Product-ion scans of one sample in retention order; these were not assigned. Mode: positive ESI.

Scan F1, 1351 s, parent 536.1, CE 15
99.5[9] / 106.3[9] / 147.1[22] / 167.0[10] / 185.8[8] / 210.8[9] / 255.5[9] / 281.0[100] / 282.0[26] / 283.0[16] / 337.2[10] / 350.5[8] / 415.0[21] / 438.1[11]

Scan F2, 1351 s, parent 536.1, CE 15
147.1[32] / 221.1[11] / 265.0[9] / 281.0[100] / 282.0[32] / 282.0[13] / 283.0[24] / 327.0[17] / 328.0[12] / 341.0[10] / 415.0[13] / 415.0[13] / 417.0[13] / 487.0[10]

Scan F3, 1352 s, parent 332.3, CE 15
59.3[2] / 78.0[2] / 83.2[2] / 91.1[16] / 117.6[2] / 131.9[2] / 133.3[2] / 138.9[4] / 175.7[3] / 192.1[3] / 240.3[35] / 241.3[8] / 321.8[2] / 332.3[100]

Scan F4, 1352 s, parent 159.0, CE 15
69.0[79] / 72.4[77] / 96.7[100] / 97.2[50] / 101.0[53] / 105.2[56] / 107.4[82] / 117.0[62] / 133.2[77] / 134.0[41] / 137.5[56] / 159.0[77]

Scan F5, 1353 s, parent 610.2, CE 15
147.1[22] / 221.1[31] / 222.1[12] / 267.0[62] / 268.0[15] / 269.0[11] / 281.0[26] / 282.0[13] / 283.0[13] / 355.1[100] / 356.1[16] / 356.1[20] / 357.1[33] / 401.0[16]

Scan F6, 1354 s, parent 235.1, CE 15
156.9[62] / 178.6[52] / 195.0[100] / 235.1[86]

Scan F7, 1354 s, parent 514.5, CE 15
226.2[4] / 240.3[16] / 240.3[6] / 301.6[3] / 393.2[4] / 422.5[46] / 422.5[11] / 423.5[12] / 424.5[12] / 470.1[4] / 496.4[3] / 514.5[32] / 514.5[100] / 514.5[4]

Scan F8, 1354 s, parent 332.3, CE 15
91.1[18] / 195.0[2] / 240.3[73] / 241.3[4] / 241.3[14] / 261.1[2] / 332.3[100]

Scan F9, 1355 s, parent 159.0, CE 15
71.9[70] / 98.0[100]

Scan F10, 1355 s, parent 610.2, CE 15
147.1[17] / 221.1[42] / 251.0[10] / 267.0[70] / 268.0[9] / 269.0[11] / 281.0[48] / 282.0[14] / 327.0[11] / 355.1[100] / 356.1[25] / 357.1[21] / 401.0[26] / 610.2[12]

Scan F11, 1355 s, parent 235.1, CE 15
221.0[100]

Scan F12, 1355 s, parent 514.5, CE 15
240.3[7] / 241.3[3] / 259.9[3] / 422.4[7] / 422.5[35] / 423.5[10] / 424.3[3] / 424.5[7] / 461.5[5] / 462.4[4] / 489.3[3] / 506.3[3] / 514.5[100] / 514.5[8]

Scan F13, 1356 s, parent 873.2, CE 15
50.2[96] / 81.1[80] / 100.9[79] / 107.3[77] / 151.5[77] / 186.7[77] / 398.4[99] / 447.0[88] / 521.5[83] / 542.4[86] / 649.1[82] / 748.8[92] / 837.2[100] / 848.2[89]

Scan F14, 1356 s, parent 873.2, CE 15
232.7[55] / 466.1[62] / 473.5[49] / 485.3[45] / 518.6[56] / 533.5[46] / 541.0[46] / 553.0[56] / 554.0[64] / 573.8[72] / 659.7[64] / 729.9[68] / 752.6[100] / 784.5[61]

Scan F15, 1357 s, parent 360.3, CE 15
67.3[8] / 69.6[11] / 80.5[8] / 91.1[10] / 120.9[8] / 153.2[8] / 188.3[8] / 268.3[22] / 268.3[31] / 269.3[11] / 280.1[8] / 304.9[9] / 343.9[9] / 360.3[100]

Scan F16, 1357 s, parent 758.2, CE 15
73.0[13] / 147.1[22] / 207.0[10] / 221.1[32] / 281.0[100] / 282.0[38] / 283.0[12] / 327.0[14] / 341.0[52] / 342.0[11] / 416.0[12] / 429.1[16] / 503.1[10] / 758.2[39]

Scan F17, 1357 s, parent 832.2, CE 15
147.1[40] / 221.1[48] / 265.0[12] / 267.0[31] / 281.0[87] / 282.0[15] / 341.0[36] / 355.1[100] / 356.1[39] / 357.1[19] / 401.0[13] / 415.0[13] / 429.1[17] / 832.2[31]

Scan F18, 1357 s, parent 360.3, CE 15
56.3[3] / 58.1[2] / 91.1[8] / 94.4[2] / 147.0[2] / 258.0[5] / 267.8[2] / 268.3[38] / 268.8[2] / 269.3[2] / 269.3[3] / 286.0[3] / 325.3[3] / 360.3[100]

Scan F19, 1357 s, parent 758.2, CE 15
147.1[26] / 207.0[18] / 221.1[11] / 267.0[13] / 281.0[100] / 282.0[23] / 327.0[11] / 341.0[14] / 341.0[40] / 355.1[31] / 429.1[13] / 430.1[12] / 503.1[18] / 758.2[30]

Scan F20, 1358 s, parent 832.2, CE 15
147.1[11] / 207.0[16] / 221.1[35] / 267.0[11] / 281.0[58] / 282.0[16] / 341.0[13] / 341.0[12] / 342.0[12] / 355.1[100] / 356.1[27] / 357.1[15] / 415.0[13] / 832.2[20]

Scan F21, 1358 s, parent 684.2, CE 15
147.1[19] / 207.0[35] / 221.1[38] / 267.0[27] / 281.0[36] / 325.0[19] / 341.0[100] / 342.0[29] / 343.0[14] / 355.1[50] / 356.1[18] / 429.1[71] / 431.1[19] / 684.2[25]

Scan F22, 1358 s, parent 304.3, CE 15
91.1[92] / 118.7[11] / 124.3[11] / 129.1[10] / 187.9[22] / 208.2[11] / 212.2[100] / 212.2[14] / 212.6[28] / 239.2[15] / 253.5[33] / 261.1[23] / 304.3[36] / 304.3[99]

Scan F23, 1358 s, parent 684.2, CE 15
73.0[15] / 147.1[16] / 207.0[41] / 221.1[26] / 267.0[30] / 281.0[26] / 325.0[16] / 341.0[100] / 342.0[39] / 343.0[34] / 355.1[35] / 429.1[37] / 430.1[23] / 431.1[14]

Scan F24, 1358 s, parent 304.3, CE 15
91.1[22] / 91.1[9] / 92.1[36] / 99.8[8] / 102.4[9] / 103.7[8] / 110.4[9] / 121.0[8] / 205.0[10] / 209.0[15] / 212.2[80] / 249.5[10] / 269.0[10] / 304.3[100]

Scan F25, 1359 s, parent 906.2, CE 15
207.0[42] / 221.1[56] / 267.0[16] / 281.0[54] / 341.0[100] / 355.1[95] / 356.1[24] / 357.1[18] / 386.3[17] / 415.0[21] / 429.1[73] / 430.1[48] / 559.5[19] / 906.2[31]

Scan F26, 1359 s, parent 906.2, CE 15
73.0[22] / 207.0[26] / 221.1[74] / 267.0[30] / 281.0[59] / 341.0[100] / 342.0[42] / 355.1[77] / 356.1[29] / 356.1[19] / 429.1[76] / 430.1[32] / 431.1[36] / 906.2[45]

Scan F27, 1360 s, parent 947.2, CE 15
89.4[81] / 91.0[63] / 117.3[59] / 117.8[60] / 164.7[100] / 170.1[70] / 345.9[64] / 415.0[61] / 462.2[87] / 498.7[57] / 515.3[59] / 826.2[81] / 883.1[61] / 947.2[59]

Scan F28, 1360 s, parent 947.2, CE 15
123.8[59] / 257.7[100] / 331.1[57] / 398.9[68] / 408.1[69] / 652.3[57] / 667.4[57] / 762.6[60] / 763.1[58] / 768.5[65] / 838.4[65] / 881.7[72] / 916.8[63] / 919.0[80]

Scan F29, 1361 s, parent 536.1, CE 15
99.1[10] / 147.1[19] / 207.0[15] / 259.4[16] / 281.0[100] / 282.0[30] / 282.0[14] / 283.0[45] / 284.7[10] / 293.7[12] / 327.0[24] / 328.0[18] / 342.0[11] / 505.1[10]

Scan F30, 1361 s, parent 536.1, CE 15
147.1[40] / 186.5[9] / 207.0[10] / 221.1[7] / 265.0[11] / 281.0[100] / 282.0[25] / 283.0[20] / 299.1[15] / 327.0[24] / 330.3[8] / 341.0[7] / 415.0[7] / 416.0[7]

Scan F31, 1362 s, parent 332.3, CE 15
79.6[3] / 91.1[20] / 92.1[3] / 94.5[2] / 102.2[2] / 169.3[2] / 175.5[2] / 186.3[2] / 191.0[2] / 197.6[2] / 212.7[2] / 240.3[57] / 241.3[10] / 332.3[100]

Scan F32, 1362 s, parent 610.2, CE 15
73.0[7] / 147.1[21] / 221.1[61] / 222.1[14] / 267.0[68] / 268.0[14] / 281.0[40] / 327.0[10] / 355.1[100] / 356.1[8] / 356.1[31] / 357.1[23] / 401.0[19] / 610.2[18]

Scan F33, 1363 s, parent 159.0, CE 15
82.7[100] / 87.0[79] / 103.3[54] / 108.1[86] / 113.0[76] / 117.0[90] / 127.1[54] / 144.1[50] / 147.0[68]

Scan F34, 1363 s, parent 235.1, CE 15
57.8[69] / 66.5[100] / 124.1[38] / 140.0[48] / 217.0[36] / 218.7[52] / 219.4[50]

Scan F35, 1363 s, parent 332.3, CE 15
81.1[1] / 91.1[24] / 92.1[5] / 138.9[5] / 147.0[3] / 163.0[2] / 166.9[2] / 181.0[2] / 233.2[3] / 240.3[57] / 241.3[9] / 242.3[2] / 306.3[3] / 332.3[100]

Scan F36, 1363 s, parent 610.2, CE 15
73.0[14] / 147.1[31] / 221.1[60] / 222.1[13] / 267.0[55] / 267.0[16] / 268.0[21] / 281.0[40] / 282.0[17] / 355.1[100] / 356.1[46] / 357.1[20] / 401.0[27] / 415.0[12]

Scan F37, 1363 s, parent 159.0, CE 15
80.0[63] / 87.0[35] / 93.9[27] / 117.0[37] / 132.1[100] / 144.1[29]

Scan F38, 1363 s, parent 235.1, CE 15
177.0[55] / 220.1[100]

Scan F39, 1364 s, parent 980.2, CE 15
207.0[31] / 221.1[48] / 281.0[100] / 282.0[20] / 341.0[79] / 355.1[44] / 415.0[23] / 429.1[16] / 429.1[19] / 430.1[18] / 503.1[13] / 505.1[13] / 561.6[14] / 980.2[46]

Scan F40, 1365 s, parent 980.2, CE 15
73.0[26] / 147.1[31] / 207.0[26] / 221.1[57] / 281.0[100] / 286.0[22] / 341.0[28] / 355.1[54] / 415.0[23] / 429.1[26] / 430.1[20] / 433.2[25] / 503.1[21] / 980.2[30]

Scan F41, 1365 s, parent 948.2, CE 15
71.8[62] / 77.4[63] / 79.4[57] / 112.0[71] / 112.2[75] / 127.9[59] / 132.3[75] / 153.1[74] / 388.1[80] / 404.7[56] / 472.1[63] / 475.0[62] / 675.8[59] / 679.4[100]

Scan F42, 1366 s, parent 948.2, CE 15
194.5[33] / 222.3[23] / 442.2[24] / 468.8[22] / 500.3[23] / 543.9[24] / 599.3[25] / 688.7[31] / 700.2[22] / 732.9[27] / 741.7[22] / 806.4[27] / 897.1[100] / 933.6[22]

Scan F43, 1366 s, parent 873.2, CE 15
56.3[100] / 101.3[57] / 264.1[55] / 288.7[67] / 306.3[80] / 348.6[64] / 359.9[57] / 445.0[81] / 496.1[59] / 556.5[57] / 566.0[58] / 576.0[55] / 720.6[58] / 744.0[60]

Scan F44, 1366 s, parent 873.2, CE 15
116.9[49] / 254.4[77] / 305.4[47] / 366.5[50] / 372.5[43] / 376.6[64] / 428.1[77] / 446.0[49] / 448.0[86] / 512.6[100] / 542.3[44] / 772.7[51] / 776.1[58] / 837.6[55]

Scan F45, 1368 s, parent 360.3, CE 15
90.0[4] / 91.1[34] / 179.2[4] / 268.3[54] / 269.3[3] / 269.3[6] / 270.3[3] / 270.3[4] / 314.1[3] / 337.8[3] / 347.3[4] / 360.0[3] / 360.3[100] / 360.6[3]

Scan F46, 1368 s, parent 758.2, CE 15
147.1[25] / 207.0[18] / 221.1[26] / 267.0[14] / 281.0[100] / 282.0[25] / 283.0[15] / 341.0[36] / 342.0[15] / 355.1[14] / 415.0[24] / 503.1[13] / 504.1[18] / 758.2[21]

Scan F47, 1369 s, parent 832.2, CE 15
207.0[15] / 221.1[62] / 267.0[38] / 268.0[19] / 281.0[63] / 282.0[14] / 341.0[31] / 342.0[13] / 355.1[100] / 356.1[37] / 357.1[15] / 402.0[14] / 429.1[13] / 832.2[34]

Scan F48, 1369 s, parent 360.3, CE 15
91.1[13] / 92.1[4] / 119.1[3] / 120.1[1] / 143.2[4] / 167.0[2] / 215.0[1] / 229.4[2] / 268.3[33] / 269.3[1] / 269.3[1] / 343.0[4] / 346.4[3] / 360.3[100]

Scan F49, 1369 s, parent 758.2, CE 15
207.0[16] / 221.1[23] / 281.0[100] / 282.0[36] / 327.0[18] / 341.0[52] / 341.0[12] / 342.0[17] / 355.1[15] / 415.0[13] / 429.1[15] / 503.1[14] / 504.1[16] / 758.2[27]

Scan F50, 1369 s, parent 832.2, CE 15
73.0[11] / 147.1[13] / 207.0[12] / 221.1[43] / 267.0[21] / 281.0[64] / 282.0[32] / 327.0[15] / 341.0[26] / 343.0[8] / 355.1[100] / 356.1[43] / 429.1[11] / 832.2[24]

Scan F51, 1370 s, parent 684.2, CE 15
147.1[30] / 207.0[27] / 221.1[37] / 267.0[18] / 268.0[13] / 281.0[21] / 341.0[100] / 342.0[26] / 355.1[36] / 356.1[16] / 429.1[77] / 430.1[19] / 431.1[14] / 684.2[22]

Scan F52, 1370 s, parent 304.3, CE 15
91.1[67] / 153.4[32] / 164.2[20] / 164.9[21] / 173.0[15] / 177.1[17] / 191.3[26] / 192.4[26] / 193.1[30] / 198.4[30] / 212.2[100] / 213.2[32] / 213.4[16] / 304.3[71]

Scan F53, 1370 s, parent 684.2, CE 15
73.0[15] / 147.1[17] / 207.0[24] / 221.1[33] / 267.0[29] / 281.0[19] / 341.0[100] / 342.0[20] / 343.0[21] / 355.1[25] / 356.1[14] / 429.1[39] / 430.1[18] / 431.1[16]

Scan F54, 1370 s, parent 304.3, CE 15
67.1[7] / 83.0[5] / 91.1[27] / 91.1[10] / 141.4[13] / 151.4[7] / 163.6[7] / 212.2[100] / 212.9[6] / 213.2[7] / 262.4[7] / 289.2[9] / 304.3[54] / 304.3[50]

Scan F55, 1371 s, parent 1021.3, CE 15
70.8[70] / 310.9[61] / 562.4[66] / 587.2[100] / 631.1[65] / 665.1[62] / 775.1[62] / 824.6[59] / 825.8[61] / 827.0[61] / 827.8[60] / 829.8[59] / 842.9[61] / 879.0[66]

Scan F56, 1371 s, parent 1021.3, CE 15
301.4[64] / 332.6[88] / 401.7[87] / 454.6[63] / 534.4[87] / 579.5[91] / 587.6[60] / 648.6[56] / 721.0[62] / 874.3[100] / 989.6[64] / 994.1[56] / 997.1[60] / 1013.0[64]

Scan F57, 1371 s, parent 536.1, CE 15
74.0[10] / 147.1[50] / 148.1[13] / 162.8[10] / 207.0[11] / 221.1[25] / 238.4[10] / 265.0[11] / 281.0[100] / 282.0[28] / 283.0[10] / 286.0[13] / 327.0[29] / 415.0[22]

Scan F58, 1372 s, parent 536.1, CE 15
147.1[28] / 224.1[7] / 265.0[21] / 281.0[100] / 282.0[16] / 283.0[16] / 327.0[30] / 328.0[8] / 328.9[8] / 341.0[8] / 417.0[7] / 431.9[15] / 437.1[8] / 493.9[8]

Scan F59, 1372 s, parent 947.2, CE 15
73.3[54] / 93.7[53] / 172.8[66] / 259.7[100] / 456.6[68] / 522.9[54] / 539.0[70] / 540.0[52] / 541.4[55] / 683.3[81] / 713.7[54] / 828.9[53] / 844.8[53] / 938.3[61]

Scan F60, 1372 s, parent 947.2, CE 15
187.3[61] / 268.9[84] / 293.3[68] / 354.2[75] / 371.2[64] / 507.4[63] / 667.6[74] / 679.1[64] / 723.5[92] / 767.5[70] / 793.4[70] / 800.2[100] / 885.2[75] / 901.1[83]

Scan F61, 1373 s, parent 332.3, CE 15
63.5[2] / 83.5[2] / 90.1[3] / 91.1[25] / 92.1[2] / 104.8[2] / 160.8[3] / 231.3[2] / 240.3[61] / 241.3[8] / 264.1[2] / 306.7[2] / 325.8[3] / 332.3[100]

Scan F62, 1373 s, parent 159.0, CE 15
55.0[50] / 59.6[100] / 67.1[34] / 81.6[46] / 93.7[41] / 106.0[48] / 112.0[43] / 114.4[38] / 115.4[45] / 131.2[34] / 135.5[48] / 143.7[32] / 154.0[57]

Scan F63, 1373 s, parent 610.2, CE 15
147.1[18] / 221.1[28] / 222.1[7] / 267.0[49] / 268.0[8] / 269.0[6] / 281.0[29] / 282.0[12] / 355.1[100] / 356.1[26] / 357.1[14] / 401.0[10] / 402.0[7] / 610.2[13]

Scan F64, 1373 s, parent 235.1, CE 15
60.4[16] / 76.6[16] / 82.8[21] / 125.1[52] / 159.0[24] / 186.1[37] / 206.1[69] / 235.1[100]

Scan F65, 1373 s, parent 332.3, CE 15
91.1[18] / 119.1[2] / 157.0[3] / 159.0[2] / 163.0[3] / 219.0[2] / 240.1[2] / 240.3[60] / 241.3[8] / 251.0[2] / 265.6[1] / 332.3[100]

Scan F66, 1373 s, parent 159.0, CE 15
61.0[100] / 117.0[48] / 134.0[59] / 141.0[48]

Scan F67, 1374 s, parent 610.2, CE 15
73.0[19] / 147.1[29] / 221.1[42] / 222.1[12] / 267.0[45] / 267.0[22] / 281.0[45] / 282.0[14] / 327.0[15] / 355.1[100] / 356.1[43] / 357.1[17] / 401.0[18] / 610.2[20]

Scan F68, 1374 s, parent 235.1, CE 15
118.7[58] / 120.9[85] / 138.9[100] / 227.2[91]

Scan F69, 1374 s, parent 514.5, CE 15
56.3[14] / 58.6[15] / 59.1[13] / 91.7[15] / 104.3[25] / 198.5[14] / 201.6[17] / 203.3[18] / 240.3[20] / 357.6[13] / 399.1[17] / 422.5[51] / 423.5[27] / 514.5[100]

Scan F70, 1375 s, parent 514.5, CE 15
84.9[7] / 209.2[7] / 240.3[28] / 298.8[6] / 348.9[5] / 375.5[6] / 411.5[5] / 411.9[6] / 422.5[25] / 423.5[21] / 465.3[7] / 475.1[13] / 506.4[8] / 514.5[100]

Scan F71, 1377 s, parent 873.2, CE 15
71.1[70] / 88.5[61] / 90.0[78] / 91.1[69] / 120.7[78] / 200.4[64] / 210.8[84] / 247.7[94] / 265.1[100] / 355.7[63] / 447.4[62] / 576.5[82] / 663.6[62] / 687.4[71]

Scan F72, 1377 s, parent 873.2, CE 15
230.1[77] / 284.3[78] / 312.5[63] / 347.7[67] / 361.7[63] / 377.5[58] / 421.4[73] / 501.3[60] / 575.5[100] / 591.7[67] / 666.3[74] / 857.1[79] / 863.1[100] / 870.1[90]

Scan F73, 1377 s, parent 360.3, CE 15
56.0[15] / 90.6[11] / 91.1[21] / 93.5[9] / 150.3[11] / 192.0[10] / 260.4[10] / 268.3[12] / 268.3[20] / 268.3[50] / 269.3[10] / 287.6[9] / 357.6[11] / 360.3[100]

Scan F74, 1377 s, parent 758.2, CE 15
147.1[19] / 207.0[14] / 221.1[20] / 281.0[100] / 282.0[23] / 283.0[24] / 327.0[15] / 341.0[33] / 355.1[21] / 356.1[15] / 415.0[13] / 429.1[24] / 503.1[24] / 758.2[17]

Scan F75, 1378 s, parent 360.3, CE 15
51.3[2] / 60.4[4] / 65.0[7] / 91.1[16] / 109.1[4] / 111.2[4] / 157.8[4] / 178.9[3] / 221.7[3] / 268.3[45] / 269.3[7] / 269.6[4] / 279.1[7] / 360.3[100]

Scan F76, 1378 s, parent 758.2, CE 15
147.1[31] / 207.0[18] / 221.1[29] / 281.0[100] / 282.0[31] / 283.0[17] / 327.0[16] / 341.0[53] / 355.1[15] / 415.0[23] / 429.1[14] / 503.1[14] / 504.1[8] / 758.2[20]

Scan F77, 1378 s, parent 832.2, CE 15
73.0[16] / 147.1[19] / 207.0[23] / 221.1[52] / 222.1[18] / 267.0[55] / 281.0[90] / 282.0[23] / 341.0[21] / 342.0[14] / 355.1[100] / 356.1[47] / 356.1[14] / 430.1[13]

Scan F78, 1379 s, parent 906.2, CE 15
147.1[32] / 221.1[61] / 222.1[19] / 267.0[22] / 281.0[85] / 341.0[96] / 342.0[31] / 342.0[15] / 355.1[100] / 356.1[17] / 415.0[15] / 429.1[60] / 430.1[14] / 906.2[42]

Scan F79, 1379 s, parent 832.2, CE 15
73.0[11] / 221.1[44] / 222.1[11] / 267.0[37] / 281.0[49] / 282.0[20] / 283.0[11] / 341.0[39] / 355.1[100] / 356.1[27] / 357.1[12] / 429.1[13] / 832.2[30] / 832.2[11]

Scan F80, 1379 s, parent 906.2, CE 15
221.1[48] / 222.1[16] / 267.0[24] / 281.0[57] / 282.0[17] / 341.0[100] / 342.0[22] / 355.1[45] / 355.1[96] / 356.1[23] / 429.1[55] / 430.1[42] / 431.1[19] / 906.2[36]

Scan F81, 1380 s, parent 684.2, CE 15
207.0[36] / 221.1[30] / 267.0[19] / 267.0[25] / 281.0[21] / 341.0[100] / 342.0[35] / 343.0[25] / 355.1[40] / 356.1[22] / 429.1[66] / 430.1[18] / 431.1[16] / 684.2[23]

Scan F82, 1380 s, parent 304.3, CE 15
82.5[16] / 86.4[9] / 91.1[62] / 92.6[8] / 116.5[10] / 188.2[9] / 212.2[60] / 212.9[11] / 213.2[18] / 236.8[11] / 258.7[9] / 281.1[12] / 300.6[19] / 304.3[100]

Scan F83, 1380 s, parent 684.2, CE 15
147.1[27] / 207.0[35] / 221.1[50] / 267.0[24] / 281.0[23] / 325.0[15] / 341.0[100] / 342.0[49] / 343.0[20] / 355.1[39] / 429.1[54] / 430.1[31] / 431.1[18] / 684.2[32]

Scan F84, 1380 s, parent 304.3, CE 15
91.1[19] / 92.1[9] / 92.1[6] / 112.6[8] / 124.1[8] / 138.9[4] / 212.2[25] / 213.2[2] / 213.2[10] / 213.3[4] / 223.1[6] / 230.2[5] / 262.1[4] / 304.3[100]

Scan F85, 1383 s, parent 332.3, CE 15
54.4[2] / 60.7[2] / 77.8[3] / 91.1[24] / 112.6[2] / 119.1[2] / 131.3[3] / 240.3[56] / 241.3[13] / 250.4[2] / 261.9[3] / 301.3[2] / 309.0[2] / 332.3[100]

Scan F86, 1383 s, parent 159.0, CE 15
50.3[40] / 73.7[87] / 79.6[32] / 86.1[42] / 93.8[100] / 109.5[34] / 110.3[40] / 146.9[68] / 150.2[47]

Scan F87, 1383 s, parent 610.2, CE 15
73.0[13] / 147.1[15] / 221.1[51] / 222.1[8] / 267.0[88] / 268.0[13] / 281.0[55] / 327.0[10] / 355.1[100] / 356.1[30] / 357.0[12] / 401.0[25] / 402.0[10] / 610.2[18]

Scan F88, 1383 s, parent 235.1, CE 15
139.0[74] / 157.2[74] / 158.1[89] / 166.1[100] / 235.1[100]

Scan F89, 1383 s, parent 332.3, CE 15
65.0[2] / 91.1[29] / 92.1[4] / 123.0[2] / 138.9[3] / 159.0[2] / 166.9[2] / 191.0[1] / 191.7[2] / 240.3[53] / 241.3[7] / 261.0[2] / 269.6[1] / 332.3[100]

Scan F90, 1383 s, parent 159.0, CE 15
57.5[82] / 88.0[100]

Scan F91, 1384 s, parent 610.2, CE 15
73.0[11] / 147.1[17] / 221.1[48] / 222.1[10] / 267.0[81] / 269.0[11] / 281.0[64] / 282.0[29] / 327.0[12] / 355.1[100] / 356.1[46] / 357.1[18] / 401.0[27] / 610.2[20]

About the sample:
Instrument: Waters SYNAPT G2-S
